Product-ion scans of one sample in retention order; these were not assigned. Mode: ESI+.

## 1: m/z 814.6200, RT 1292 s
mz_array: [184.0374, 185.0517, 771.5102]
intensity_array: [100, 19, 5]

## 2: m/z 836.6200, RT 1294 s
mz_array: [184.0819, 652.6454, 653.6451, 775.7295, 776.6748, 777.6568]
intensity_array: [100, 7, 8, 6, 57, 67]

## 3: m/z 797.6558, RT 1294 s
mz_array: [184.0566, 185.0669, 737.5591, 738.5959, 779.7133]
intensity_array: [100, 5, 5, 5, 15]

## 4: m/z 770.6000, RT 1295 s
mz_array: [184.0502, 504.3470, 629.6678, 709.8181, 710.5842, 711.5363]
intensity_array: [58, 5, 5, 13, 100, 44]

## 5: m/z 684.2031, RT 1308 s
mz_array: [147.0657, 149.0450, 207.0325, 221.0845, 223.0637, 225.0431, 239.0951, 266.2841, 266.9995, 281.0514, 285.0097, 299.0618, 341.0181, 355.0704, 359.0287, 400.9850, 418.9958, 429.0887, 475.0030]
intensity_array: [8, 32, 9, 47, 6, 29, 14, 6, 10, 19, 21, 13, 100, 57, 78, 16, 5, 29, 7]

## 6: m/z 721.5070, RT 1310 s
mz_array: [184.1051, 185.1124, 283.3539, 284.3077, 405.2195, 489.4852, 505.2570, 507.4025, 575.5037, 591.5275, 597.6303, 633.3210, 645.4972, 647.5679, 661.5048, 663.3205, 675.8505, 677.2791, 686.1842, 694.7184, 702.6807, 703.5919, 704.6178]
intensity_array: [100, 7, 5, 4, 8, 4, 5, 5, 5, 14, 23, 8, 5, 5, 17, 15, 4, 5, 6, 11, 9, 36, 14]

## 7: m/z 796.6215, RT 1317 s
mz_array: [184.0555, 655.6370, 736.5895, 737.6068, 796.6130]
intensity_array: [100, 8, 26, 11, 93]

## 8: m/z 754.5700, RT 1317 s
mz_array: [361.3493, 362.3097, 363.3079, 392.3672, 393.3379, 394.3270, 735.7018, 736.6590]
intensity_array: [14, 24, 13, 69, 100, 54, 8, 34]

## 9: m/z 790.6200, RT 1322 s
mz_array: [184.0715, 185.0451, 747.5612]
intensity_array: [100, 17, 5]

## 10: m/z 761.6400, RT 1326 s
mz_array: [184.0690, 185.0325, 186.1339, 743.6828]
intensity_array: [100, 29, 12, 18]

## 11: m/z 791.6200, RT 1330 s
mz_array: [184.0735, 185.0771, 186.0778]
intensity_array: [100, 29, 17]

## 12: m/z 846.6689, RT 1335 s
mz_array: [787.6812, 788.6663, 816.5383, 817.2161]
intensity_array: [94, 100, 10, 6]

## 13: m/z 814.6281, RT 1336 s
mz_array: [184.0456, 185.0369, 186.0278, 795.7028, 796.7625]
intensity_array: [100, 15, 7, 10, 4]

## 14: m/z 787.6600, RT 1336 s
mz_array: [184.0841, 185.1156, 186.0858, 769.7543]
intensity_array: [100, 25, 8, 18]

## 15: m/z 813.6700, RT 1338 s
mz_array: [184.1033, 185.0855, 186.1259, 794.7933, 795.7883]
intensity_array: [100, 23, 6, 14, 16]

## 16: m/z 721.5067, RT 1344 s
mz_array: [184.0241, 239.2441, 283.2855, 313.2718, 425.2664, 425.9295, 465.4528, 475.3680, 479.4003, 483.3477, 551.5739, 561.5124, 579.5883, 580.5654, 591.4363, 597.6500, 627.5165, 632.0428, 633.4277, 661.3754, 662.5688, 663.5703, 675.5015, 686.8687, 694.7848, 702.7990, 703.5933, 704.5533]
intensity_array: [20, 7, 8, 6, 52, 15, 17, 5, 6, 8, 6, 6, 8, 100, 18, 11, 7, 5, 7, 28, 5, 12, 5, 5, 10, 13, 44, 18]

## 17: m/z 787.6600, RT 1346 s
mz_array: [184.0731, 185.0312, 186.0470, 769.7166]
intensity_array: [100, 21, 7, 16]

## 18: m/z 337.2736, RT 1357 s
mz_array: [81.0720, 83.1049, 97.0946, 107.1434, 109.0941, 111.1188, 119.1160, 121.1361, 123.0875, 133.1104, 135.0407, 137.1564, 147.1405, 151.1393, 163.1450, 165.1845, 175.1338, 177.1996, 179.2255, 189.2083, 223.0751, 245.2155, 249.1908, 263.2306, 277.1693, 279.2363, 319.2429, 337.2696]
intensity_array: [3, 1, 2, 1, 4, 1, 2, 3, 3, 2, 2, 2, 2, 2, 3, 2, 2, 1, 2, 2, 2, 10, 2, 13, 2, 2, 13, 100]

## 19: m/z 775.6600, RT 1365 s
mz_array: [184.0759, 185.0744, 186.0700, 756.7472, 757.7435, 775.6606]
intensity_array: [100, 22, 7, 10, 12, 10]

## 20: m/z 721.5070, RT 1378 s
mz_array: [184.0322, 283.2209, 449.2795, 465.3715, 477.3530, 495.4715, 507.1808, 519.4207, 533.2869, 535.3943, 545.2259, 547.3869, 549.5012, 551.3945, 575.4070, 591.3270, 597.5398, 633.1584, 645.4410, 661.4766, 663.4528, 675.4996, 678.6572, 685.6791, 694.6144, 702.8093, 703.5696, 704.6212]
intensity_array: [15, 20, 12, 17, 15, 12, 16, 14, 21, 17, 11, 12, 13, 14, 11, 63, 35, 19, 13, 76, 26, 20, 13, 12, 35, 24, 100, 43]

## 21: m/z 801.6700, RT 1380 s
mz_array: [184.0247, 185.0627, 782.7480, 783.7381]
intensity_array: [100, 17, 11, 12]

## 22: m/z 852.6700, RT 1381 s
mz_array: [184.0735, 185.0770, 186.0778]
intensity_array: [100, 22, 7]

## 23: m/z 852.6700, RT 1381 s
mz_array: [184.0572, 185.0552, 186.0497, 792.6099, 793.6621]
intensity_array: [100, 19, 6, 18, 41]

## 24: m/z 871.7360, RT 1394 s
mz_array: [633.5681, 687.6882, 688.6909, 689.6788, 811.7618, 812.6813, 813.6510, 835.7582, 836.8870, 845.9440, 853.0335, 853.8234, 871.7440]
intensity_array: [9, 8, 100, 14, 6, 43, 22, 8, 5, 5, 4, 16, 50]

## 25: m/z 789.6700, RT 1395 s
mz_array: [184.0392, 185.0713, 770.7784, 771.7821]
intensity_array: [100, 18, 18, 7]

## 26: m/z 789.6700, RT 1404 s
mz_array: [184.0429, 185.0712, 186.0708, 770.7786, 771.7442]
intensity_array: [100, 22, 6, 10, 15]

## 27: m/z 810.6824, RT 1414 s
mz_array: [146.9818, 184.0735, 185.0770, 626.5828, 627.5885, 628.5948, 751.5824, 752.5877]
intensity_array: [7, 100, 5, 4, 23, 19, 8, 10]

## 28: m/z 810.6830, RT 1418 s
mz_array: [146.9819, 184.0735, 264.2692, 626.5844, 627.5890, 750.5786, 751.5816]
intensity_array: [15, 100, 4, 48, 69, 18, 29]

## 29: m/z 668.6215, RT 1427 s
mz_array: [283.2747, 311.3388]
intensity_array: [87, 100]

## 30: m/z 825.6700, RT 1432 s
mz_array: [146.9819, 640.6004, 641.6042, 642.6070, 765.5966, 766.5984, 825.6750]
intensity_array: [7, 8, 27, 73, 23, 100, 25]

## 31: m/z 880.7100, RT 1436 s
mz_array: [184.0580, 185.0580, 186.0596]
intensity_array: [100, 20, 5]

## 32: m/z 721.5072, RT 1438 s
mz_array: [433.3567, 459.0679, 464.3752, 465.3385, 477.3038, 479.3726, 531.5173, 533.3235, 589.4406, 591.5179, 597.6131, 603.5297, 605.4918, 607.4835, 615.7182, 633.3826, 645.3565, 647.5956, 659.2534, 661.4724, 663.5562, 675.6382, 685.5540, 686.5522, 691.5027, 694.7129, 703.4523, 704.6534]
intensity_array: [8, 8, 8, 14, 8, 9, 8, 14, 9, 42, 16, 8, 8, 8, 8, 19, 12, 12, 12, 59, 24, 10, 11, 12, 12, 18, 100, 25]

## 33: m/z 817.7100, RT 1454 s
mz_array: [184.0663, 185.0545, 186.0744, 799.7859]
intensity_array: [100, 27, 9, 28]

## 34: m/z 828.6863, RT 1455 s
mz_array: [183.9916, 798.5821, 799.3247, 810.9011, 811.6812]
intensity_array: [100, 52, 24, 7, 9]

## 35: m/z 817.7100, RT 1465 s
mz_array: [184.0392, 184.9986, 186.0461, 799.7560]
intensity_array: [100, 30, 11, 31]

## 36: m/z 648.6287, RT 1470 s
mz_array: [630.6940, 631.6102]
intensity_array: [100, 4]

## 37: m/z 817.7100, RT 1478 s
mz_array: [184.0089, 185.0326, 799.7933]
intensity_array: [100, 6, 18]

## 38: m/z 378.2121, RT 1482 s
mz_array: [91.0974, 99.0438, 100.9834, 113.0594, 121.8427, 123.0803, 127.8749, 141.0911, 179.9975, 199.0069, 292.1070, 295.0331, 301.8529, 306.7284, 335.8297]
intensity_array: [28, 100, 29, 69, 28, 54, 30, 42, 39, 28, 29, 30, 32, 30, 31]

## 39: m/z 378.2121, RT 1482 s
mz_array: [95.0184, 101.0600, 111.1334, 113.0948, 114.9995, 125.0956, 137.0983, 155.1456, 157.0179, 165.0984, 171.0561, 231.1852, 248.1179, 311.1584, 315.3032, 318.1036, 319.3082, 320.2096, 332.2436, 333.2071, 334.1802, 336.2934, 342.2990, 343.2406, 350.3327, 359.6684, 360.3052, 361.1675]
intensity_array: [10, 15, 16, 19, 21, 8, 10, 16, 21, 9, 9, 11, 25, 7, 15, 25, 12, 10, 6, 6, 9, 12, 14, 27, 7, 21, 100, 82]

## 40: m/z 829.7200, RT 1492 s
mz_array: [184.0331, 811.7402]
intensity_array: [100, 33]

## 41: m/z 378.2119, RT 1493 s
mz_array: [95.1307, 97.1279, 99.0898, 101.0678, 109.1331, 111.0472, 115.0514, 123.1069, 139.1469, 141.0993, 157.1307, 231.1876, 248.1064, 289.8280, 304.2040, 315.1510, 316.2498, 318.1938, 319.2307, 320.2519, 332.2357, 333.3664, 335.6614, 342.1910, 343.1550, 350.3462, 360.2468, 361.1551]
intensity_array: [10, 16, 32, 15, 8, 10, 25, 14, 11, 15, 19, 7, 16, 9, 8, 10, 7, 43, 14, 9, 8, 9, 8, 15, 15, 7, 100, 73]

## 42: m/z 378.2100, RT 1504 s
mz_array: [85.0753, 95.0572, 97.0907, 99.0696, 101.1300, 109.1118, 111.1217, 113.0505, 123.1360, 125.1052, 141.1726, 157.1105, 159.1369, 195.1686, 196.1573, 248.1731, 273.2401, 290.1836, 304.1523, 315.1777, 318.1883, 319.2471, 332.2811, 336.2912, 342.2512, 343.1626, 360.2604, 361.1900]
intensity_array: [5, 8, 21, 28, 11, 7, 9, 11, 15, 9, 15, 21, 8, 12, 6, 8, 6, 15, 6, 6, 31, 14, 6, 10, 12, 16, 100, 74]

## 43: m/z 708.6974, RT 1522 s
mz_array: [309.2879, 411.3945, 450.4957, 451.5099, 466.3533, 521.1072, 577.6196, 578.4204, 595.4056, 607.4399, 620.7184, 632.6356, 634.5781, 647.5104, 648.4318, 649.3990, 650.6364, 651.5783, 652.6235, 662.5879, 663.4977, 664.6037, 665.4134, 672.6721, 673.3953, 690.5778, 691.5778]
intensity_array: [6, 9, 4, 5, 5, 5, 5, 6, 4, 4, 6, 28, 4, 4, 17, 8, 100, 9, 6, 23, 80, 6, 6, 13, 13, 98, 42]

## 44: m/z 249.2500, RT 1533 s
mz_array: [118.1392, 132.1371, 231.1781]
intensity_array: [30, 100, 13]

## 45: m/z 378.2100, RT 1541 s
mz_array: [97.0650, 99.0436, 101.0599, 123.0804, 141.0909, 142.0988, 155.1067, 199.8168, 271.8273, 330.0538, 335.8298, 360.1471, 360.2509]
intensity_array: [100, 95, 52, 76, 81, 88, 62, 52, 56, 55, 55, 65, 60]

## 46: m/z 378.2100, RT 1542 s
mz_array: [97.0659, 99.1025, 101.0829, 109.1367, 111.0315, 113.1254, 115.1415, 123.0782, 141.1865, 157.0223, 195.2171, 248.1933, 290.2837, 314.2770, 315.1568, 316.3351, 318.0904, 319.2796, 320.1726, 332.1893, 334.2525, 336.2361, 343.1373, 360.2057, 361.2701]
intensity_array: [9, 20, 6, 5, 10, 8, 14, 8, 12, 13, 5, 8, 5, 5, 4, 5, 25, 8, 6, 6, 8, 5, 7, 100, 57]

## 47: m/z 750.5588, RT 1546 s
mz_array: [453.4908, 465.5082, 477.4580, 479.5112, 491.5093, 493.4986, 505.4550, 507.5722, 508.5842, 519.5411, 522.5750, 535.4830, 561.5847, 575.5310, 620.4565, 625.6139, 626.6615, 665.4521, 689.8990, 690.6592, 692.5267, 706.0471, 714.5480, 715.5264, 731.9634, 732.7958, 733.7575, 741.6921]
intensity_array: [20, 15, 13, 84, 13, 51, 9, 64, 21, 11, 13, 10, 10, 21, 23, 13, 27, 23, 24, 40, 19, 10, 14, 15, 36, 100, 39, 10]

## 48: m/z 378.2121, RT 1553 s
mz_array: [97.0580, 99.0816, 113.1224, 115.1544, 123.1661, 125.1338, 141.1115, 155.1558, 157.1190, 171.0965, 179.1970, 195.2326, 248.2367, 262.1293, 289.3369, 290.2976, 301.3520, 314.8909, 318.3021, 319.2288, 320.2282, 334.2722, 342.3458, 343.1393, 359.3278, 360.2729, 361.2852, 369.9787]
intensity_array: [13, 26, 12, 15, 17, 7, 8, 5, 19, 6, 6, 9, 14, 6, 5, 6, 7, 8, 34, 7, 7, 9, 10, 8, 8, 100, 59, 6]

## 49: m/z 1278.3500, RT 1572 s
mz_array: [265.0980, 266.9952, 280.9860, 282.0059, 283.0724, 299.0788, 324.9703, 326.0242, 327.0719, 340.9925, 342.1064, 342.9849, 355.0082, 356.0208, 357.0516, 359.0134, 369.0433, 414.9815, 429.1404, 430.0667, 431.1464, 503.0630, 504.1619, 505.1429, 1243.0079, 1244.8247, 1260.2067, 1261.1785]
intensity_array: [6, 11, 38, 13, 17, 8, 7, 5, 6, 36, 10, 9, 100, 42, 34, 12, 7, 6, 92, 55, 34, 56, 40, 21, 5, 14, 15, 46]

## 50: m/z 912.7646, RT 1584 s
mz_array: [601.5658, 613.5228, 877.7711, 895.7310, 912.7756]
intensity_array: [100, 4, 5, 80, 21]

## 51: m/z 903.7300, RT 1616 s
mz_array: [95.0853, 109.1012, 263.2371, 264.2407, 303.2301, 598.4922, 599.5035, 600.5078, 601.5123, 602.5229, 619.4714, 620.4742, 621.4855, 622.4895, 623.4934, 624.5042, 903.7327]
intensity_array: [4, 2, 4, 2, 3, 4, 17, 40, 12, 5, 2, 6, 25, 55, 16, 7, 100]

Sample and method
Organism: Homo sapiens
Instrument: LTQ Velos ETD
Study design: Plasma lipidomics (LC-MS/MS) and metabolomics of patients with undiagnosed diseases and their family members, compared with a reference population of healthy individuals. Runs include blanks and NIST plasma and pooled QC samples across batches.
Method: LC-MS/MS lipidomics, positive mode
Material: blood plasma
Clinical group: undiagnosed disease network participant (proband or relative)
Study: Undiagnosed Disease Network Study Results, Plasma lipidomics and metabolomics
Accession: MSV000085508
